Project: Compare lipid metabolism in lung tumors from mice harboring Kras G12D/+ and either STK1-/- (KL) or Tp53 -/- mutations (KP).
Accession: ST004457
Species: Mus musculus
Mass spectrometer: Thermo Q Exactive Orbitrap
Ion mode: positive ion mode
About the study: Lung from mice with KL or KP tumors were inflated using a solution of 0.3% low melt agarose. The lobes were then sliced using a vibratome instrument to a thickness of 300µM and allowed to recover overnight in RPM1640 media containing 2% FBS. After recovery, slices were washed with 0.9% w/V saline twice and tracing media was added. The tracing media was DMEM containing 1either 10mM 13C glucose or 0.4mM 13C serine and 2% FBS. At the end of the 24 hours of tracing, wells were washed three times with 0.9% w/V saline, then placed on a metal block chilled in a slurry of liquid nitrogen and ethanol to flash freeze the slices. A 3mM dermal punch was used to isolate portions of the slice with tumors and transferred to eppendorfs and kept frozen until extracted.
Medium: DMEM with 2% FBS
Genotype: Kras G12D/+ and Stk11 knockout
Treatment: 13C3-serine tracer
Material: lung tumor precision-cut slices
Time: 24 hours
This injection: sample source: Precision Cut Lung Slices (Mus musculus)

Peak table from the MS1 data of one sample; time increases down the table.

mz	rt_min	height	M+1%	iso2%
475.297	7.41	2.0e6	25	29
336.326	7.41	1.3e6	21	-
730.426	7.41	1.2e6	43	-
444.368	7.42	8.7e5	26	-
492.325	7.42	7.4e5	36	-
744.443	7.42	6.4e5	-	-
436.282	7.43	1.5e6	-	-
680.450	7.43	1.0e6	35	-
476.275	7.44	4.0e6	25	8
285.242	7.44	3.7e6	19	-
303.253	7.45	2.2e6	17	-
622.371	7.45	1.6e6	32	-
510.355	7.45	7.1e5	-	-
620.392	7.45	2.7e6	33	-
325.235	7.45	1.1e6	21	-
622.408	7.46	4.2e6	33	-
309.349	7.46	3.8e6	-	-
409.331	7.46	2.5e6	-	-
504.308	7.46	8.2e5	35	14
480.308	7.47	2.8e6	26	6
606.376	7.47	1.5e6	32	-
304.312	7.49	3.4e6	16	-
408.323	7.49	1.0e6	-	-
310.352	7.49	6.4e5	-	-
410.334	7.49	6.2e5	13	-
275.258	7.50	1.6e6	14	-
303.308	7.50	1.5e6	-	-
302.305	7.51	2.4e6	-	-
636.387	7.52	3.4e6	34	6
636.423	7.52	2.6e6	37	7
610.371	7.52	1.0e6	32	-
360.362	7.53	2.5e6	27	3
578.345	7.53	1.0e6	33	-
462.297	7.53	5.9e5	27	-
632.392	7.55	5.3e6	34	4
352.321	7.55	2.7e6	19	-
430.331	7.55	1.2e6	25	-
654.374	7.55	6.5e5	42	-
694.465	7.57	3.4e6	37	8
722.460	7.58	1.6e6	39	9
638.403	7.58	1.1e6	39	-
572.371	7.58	9.0e5	36	-
560.311	7.58	7.5e5	28	-
515.387	7.58	6.0e6	29	5
638.439	7.58	1.6e6	35	7
666.434	7.58	5.9e5	-	-
396.347	7.58	5.8e5	25	-
414.357	7.58	5.7e5	30	-
624.387	7.59	1.4e6	31	6
564.366	7.59	1.2e6	33	-
417.336	7.60	1.1e6	28	-
660.423	7.61	2.7e6	37	6
399.326	7.61	6.5e5	24	-
379.238	7.62	1.3e6	23	-
303.232	7.62	7.4e5	24	-
255.232	7.62	6.0e5	25	-
716.449	7.64	3.9e6	41	4
578.381	7.64	2.0e6	28	-
357.347	7.64	5.9e5	21	-
718.466	7.65	5.8e5	50	-
348.290	7.66	3.8e6	22	3
301.211	7.66	2.0e6	-	-
530.324	7.66	8.5e5	40	-
511.359	7.66	7.3e5	17	-
353.245	7.67	2.8e6	26	-
688.499	7.67	2.5e6	39	10
693.454	7.67	2.3e6	-	-
738.431	7.67	1.3e6	39	-
403.305	7.68	3.1e6	21	-
502.291	7.68	2.3e6	28	6
522.319	7.68	1.8e6	26	-
704.447	7.69	5.0e6	36	7
532.337	7.69	2.0e6	26	-
473.340	7.69	1.9e6	27	-
646.370	7.69	9.8e5	37	-
662.401	7.69	9.6e5	41	-
560.335	7.69	9.3e5	30	-
618.376	7.69	8.8e5	36	-
504.308	7.69	7.6e5	28	-
684.422	7.69	7.5e5	41	-
662.439	7.69	6.9e5	-	-
344.262	7.69	6.0e5	21	-
676.416	7.70	3.1e6	32	-
566.382	7.70	2.8e6	28	6
311.258	7.70	2.7e6	17	-
620.391	7.70	2.3e6	-	-
690.432	7.70	1.9e6	37	-
574.350	7.70	1.8e6	29	-
654.434	7.70	1.2e6	36	9
355.252	7.70	1.1e6	22	-
371.327	7.70	1.0e6	22	-
602.370	7.70	8.9e5	37	-
551.435	7.70	6.2e5	-	-
594.376	7.71	2.3e6	35	-
604.361	7.71	1.2e6	35	-
346.295	7.71	8.6e5	19	-
634.406	7.72	2.7e6	30	5
343.295	7.72	1.5e6	22	-
670.407	7.72	1.0e6	-	-
261.088	7.72	9.9e5	-	-
580.397	7.72	3.5e6	33	5
536.335	7.72	2.4e6	30	7
429.319	7.72	1.4e6	23	-
357.240	7.73	4.5e6	24	3
680.390	7.73	1.1e6	47	-
586.350	7.73	5.8e5	-	-
285.221	7.74	1.8e6	17	-
594.353	7.74	1.2e6	31	-
365.277	7.74	8.3e5	20	-
694.405	7.74	8.1e5	39	-
267.211	7.74	7.5e5	19	-
434.339	7.74	5.6e5	-	-
572.371	7.75	2.4e6	30	6
658.407	7.75	1.9e6	34	-
648.424	7.75	1.3e6	38	-
269.247	7.75	1.3e6	18	-
545.361	7.75	1.0e6	23	-
380.337	7.75	7.0e5	21	-
363.310	7.76	4.2e6	20	-
682.405	7.78	3.7e6	35	7
692.450	7.78	5.8e5	-	-
518.301	7.79	5.7e5	-	-
389.268	7.79	8.7e5	23	-
514.380	7.80	1.2e6	-	-
520.316	7.80	7.0e5	27	-
538.350	7.81	6.1e5	27	-
664.418	7.82	6.9e5	-	-
556.397	7.83	2.0e6	30	6
532.365	7.84	1.7e6	28	5
514.355	7.84	1.5e6	-	-
554.347	7.84	6.7e5	27	22
530.324	7.85	3.6e6	31	-
748.476	7.85	2.9e6	24	-
349.214	7.85	2.0e6	23	-
344.258	7.85	1.2e6	21	-
578.379	7.85	7.2e5	32	-
698.438	7.86	5.9e5	-	-
309.221	7.87	6.0e5	-	-
350.326	7.87	5.7e5	18	-
548.371	7.88	1.6e6	30	6
730.465	7.88	1.6e6	42	6
694.465	7.88	1.0e6	38	-
303.232	7.88	6.1e5	30	-
600.366	7.89	7.9e5	29	-
333.300	7.89	5.8e5	16	-
341.247	7.90	4.4e6	25	4
381.240	7.90	7.0e5	30	-
468.308	7.90	6.7e5	29	-
460.280	7.91	5.7e6	22	4
495.321	7.91	7.5e5	-	-
462.295	7.92	1.5e6	24	-
618.376	7.92	1.0e6	32	-
355.284	7.93	2.2e6	21	-
337.273	7.93	1.3e6	20	-
263.237	7.93	1.1e6	20	-
377.266	7.93	1.5e6	23	-
379.284	7.94	1.7e6	24	-
652.419	7.94	7.1e5	38	-
662.439	7.95	2.6e6	35	6
606.413	7.95	9.5e5	35	-
305.247	7.95	7.6e5	25	-
684.421	7.96	9.0e5	37	-
401.266	7.96	7.2e5	30	-
672.423	7.97	5.0e6	37	4
694.405	7.97	1.8e6	38	-
327.227	7.99	2.3e6	19	-
562.350	7.99	8.1e5	34	-
369.351	8.00	1.3e6	-	-
360.253	8.00	1.0e6	-	-
506.361	8.00	1.5e6	27	-
678.434	8.01	1.2e6	41	-
676.455	8.02	9.2e5	39	-
530.358	8.02	8.4e5	27	-
578.345	8.02	7.3e5	33	-
664.419	8.02	7.3e5	41	-
508.376	8.03	2.8e6	29	4
774.492	8.03	7.6e5	-	-
564.366	8.04	5.9e5	39	-
746.460	8.05	6.5e5	-	-
546.353	8.07	6.0e6	27	4
1013.564	8.09	1.1e6	53	23
876.521	8.09	5.9e5	47	-
947.554	8.10	2.3e6	54	16
686.358	8.10	1.2e6	38	-
669.331	8.10	1.1e6	38	-
1295.585	8.10	1.0e6	87	35
675.261	8.10	1.0e6	35	-
630.413	8.10	8.8e5	33	-
972.481	8.10	8.7e5	119	-
903.542	8.10	6.5e5	-	-
974.958	8.10	6.0e5	121	-
656.808	8.10	5.9e5	83	-
696.353	8.11	3.7e6	-	-
697.361	8.11	3.5e6	39	8
1290.630	8.11	2.3e6	77	25
581.243	8.11	6.3e5	34	-
588.366	8.12	1.8e6	33	7
704.450	8.12	1.1e6	46	-
861.532	8.12	6.8e5	-	-
674.439	8.13	9.6e5	48	-
708.421	8.14	1.7e6	40	-
710.460	8.15	1.5e6	40	10
608.393	8.16	2.4e6	32	6
716.450	8.16	1.4e6	41	6
678.471	8.16	7.3e5	46	-
504.306	8.16	6.9e5	29	-
696.445	8.17	6.4e5	41	-
622.408	8.19	5.9e6	35	6
570.356	8.19	1.1e6	33	-
676.417	8.19	1.0e6	40	-
894.532	8.19	8.9e5	50	11
882.511	8.19	6.3e5	-	-
644.429	8.20	1.0e6	36	-
756.481	8.21	1.2e6	50	-
828.503	8.21	8.7e5	55	-
632.429	8.21	1.4e6	41	-
618.377	8.22	7.3e5	-	-
688.455	8.24	2.3e6	-	-
692.450	8.24	5.9e5	-	-
644.392	8.26	6.8e5	43	-
580.361	8.27	1.2e6	39	14
689.458	8.27	9.1e5	19	-
884.528	8.28	1.7e6	52	-
646.444	8.28	1.5e6	42	10
862.544	8.29	4.8e6	49	11
562.327	8.29	2.3e6	30	-
583.419	8.29	1.3e6	28	-
718.465	8.29	7.0e5	-	-
1047.735	8.30	5.6e6	61	19
1069.716	8.30	7.8e5	62	21
736.476	8.31	1.2e6	39	-
602.381	8.32	2.0e6	35	7
806.555	8.32	7.3e5	-	-
900.521	8.33	8.6e5	51	-
878.538	8.34	3.3e6	48	13
850.521	8.34	1.9e6	50	-
708.421	8.34	1.9e6	42	9
887.548	8.34	8.0e5	-	-
761.496	8.36	2.1e6	46	14
698.439	8.36	1.2e6	43	-
822.550	8.37	8.2e5	46	-
801.490	8.37	7.0e5	-	-
504.306	8.39	2.8e6	30	11
963.641	8.39	2.6e6	49	29
985.623	8.39	6.5e5	54	30
844.534	8.40	2.1e6	47	-
722.437	8.40	1.5e6	40	-
792.502	8.40	6.7e5	45	-
604.398	8.40	6.0e5	39	-
680.450	8.41	2.0e6	34	9
523.325	8.42	2.5e6	29	6
669.332	8.42	9.8e5	36	8
644.393	8.43	7.5e5	36	-
626.382	8.44	8.4e5	39	-
683.544	8.45	2.4e6	43	12
658.444	8.46	6.9e5	40	-
664.419	8.48	6.1e5	42	-
762.528	8.48	1.7e6	43	-
550.387	8.48	1.6e6	30	5
660.424	8.48	6.2e5	-	-
778.523	8.51	1.6e6	44	11
721.487	8.51	8.0e5	34	8
716.531	8.51	8.0e5	46	13
774.492	8.52	1.1e6	47	-
658.408	8.52	7.1e5	41	-
702.471	8.53	6.0e5	56	-
543.419	8.55	2.7e6	30	5
810.492	8.55	1.1e6	-	-
605.478	8.55	9.0e5	40	-
777.492	8.56	2.3e6	42	-
678.471	8.58	1.1e6	36	11
874.521	8.60	1.0e6	-	-
614.382	8.60	6.4e5	45	-
672.460	8.63	9.2e5	37	-
674.440	8.64	2.0e6	39	-
799.474	8.64	1.0e6	42	9
802.523	8.64	9.1e5	44	-
672.505	8.65	6.3e5	45	-
712.455	8.68	5.4e6	39	6
628.398	8.68	7.7e5	-	-
760.513	8.71	2.4e6	44	-
734.437	8.71	1.8e6	39	6
825.695	8.71	6.0e5	60	21
804.539	8.72	2.9e6	45	-
826.523	8.72	2.2e6	44	-
688.455	8.72	1.9e6	47	9
876.538	8.72	1.6e6	48	-
782.495	8.72	1.2e6	47	-
710.437	8.72	1.1e6	40	-
868.532	8.73	2.8e6	46	-
810.527	8.73	1.8e6	45	-
892.531	8.74	1.5e6	52	-
866.516	8.74	9.3e5	46	-
804.503	8.74	7.2e5	43	-
673.589	8.74	6.6e5	48	-
870.549	8.75	4.7e6	54	-
788.544	8.75	3.3e6	43	-
748.453	8.75	1.5e6	39	-
812.509	8.75	9.9e5	49	-
530.358	8.75	8.2e5	27	-
630.413	8.75	7.1e5	43	-
670.444	8.75	6.8e5	46	-
726.471	8.75	3.4e6	46	10
888.560	8.75	6.2e5	55	-
565.400	8.77	3.4e6	29	5
508.376	8.78	2.3e6	29	-
803.659	8.78	6.4e5	55	-
542.412	8.78	6.3e5	-	-
794.533	8.79	1.5e6	51	13
538.387	8.79	1.4e6	31	-
776.508	8.79	7.1e5	44	-
628.195	8.79	6.7e5	50	31
508.413	8.80	1.6e6	29	-
714.471	8.80	8.3e5	42	-
818.534	8.81	5.8e5	44	-
684.460	8.81	5.8e5	48	-
510.392	8.82	2.9e6	30	4
532.374	8.82	5.8e5	24	-
786.492	8.82	9.8e5	44	-
672.460	8.83	1.1e6	43	11
646.408	8.83	1.0e6	43	17
820.533	8.84	5.6e5	58	-
501.371	8.87	1.8e6	30	-
628.397	8.87	7.7e5	43	-
523.353	8.87	6.2e5	27	-
728.487	8.89	1.0e6	50	14
610.387	8.89	1.5e6	33	6
686.476	8.89	1.1e6	44	13
850.521	8.90	3.7e6	48	-
777.492	8.90	7.3e5	41	-
786.528	8.91	2.6e6	-	-
808.511	8.92	5.7e5	-	-
642.413	8.93	1.1e6	43	9
785.496	8.93	6.5e5	-	-
654.332	8.94	6.1e5	37	-
771.646	8.96	8.4e5	48	16
720.518	9.00	9.8e5	45	-
738.471	9.02	1.2e6	57	-
872.564	9.03	1.1e6	46	-
787.531	9.03	1.2e6	-	-
714.470	9.03	1.1e6	40	-
511.361	9.03	7.6e5	28	-
503.371	9.05	8.3e5	-	-
834.527	9.08	1.1e6	48	-
890.575	9.12	6.2e5	59	18
746.496	9.12	5.7e5	-	-
897.512	9.13	9.9e5	44	-
731.571	9.13	6.8e5	41	-
573.488	9.16	2.2e6	41	7
801.489	9.16	9.5e5	47	14
745.501	9.16	6.1e5	-	-
589.482	9.16	7.7e5	39	-
796.533	9.17	2.0e6	45	-
718.502	9.17	6.1e5	46	-
873.512	9.19	7.1e5	-	-
761.496	9.20	4.6e6	44	11
783.479	9.21	8.1e5	50	-
714.470	9.23	1.6e6	37	-
771.645	9.23	1.5e6	51	14
793.627	9.23	8.2e5	48	14
773.516	9.23	6.5e5	-	-
771.500	9.25	8.4e5	-	-
552.402	9.26	1.8e6	33	7
788.508	9.26	9.6e5	-	-
793.501	9.26	6.0e5	-	-
654.413	9.27	8.6e5	37	26
770.496	9.28	1.7e6	-	-
809.496	9.28	1.2e6	41	10
752.486	9.29	5.6e6	44	10
728.486	9.29	1.3e6	50	14
774.469	9.30	7.0e5	50	-
769.501	9.31	5.8e5	-	-
551.392	9.32	8.2e5	16	-
785.497	9.33	1.3e6	44	-
820.533	9.33	6.5e5	-	-
764.544	9.34	6.8e5	-	-
787.512	9.35	6.8e5	-	-
766.501	9.36	2.7e6	46	-
822.548	9.36	1.4e6	46	9
764.507	9.37	8.1e5	40	-
761.496	9.37	3.9e6	43	10
686.439	9.37	5.8e5	51	-
783.479	9.38	8.4e5	50	-
748.513	9.39	9.2e5	50	-
578.418	9.40	7.4e5	37	-
784.511	9.41	7.4e5	40	-
762.528	9.42	3.8e6	43	9
774.528	9.44	8.6e5	47	11
794.496	9.44	9.6e5	-	-
734.533	9.45	6.7e5	42	-
816.574	9.47	3.5e6	48	12
832.570	9.47	3.2e6	48	14
810.526	9.51	6.3e6	50	-
796.513	9.51	1.1e6	-	-
508.436	9.52	9.4e5	36	-
740.486	9.53	5.8e5	52	-
702.213	9.54	7.2e5	51	38
858.585	9.55	1.5e6	50	12
792.516	9.55	5.9e5	52	-
557.209	9.59	4.3e6	21	4
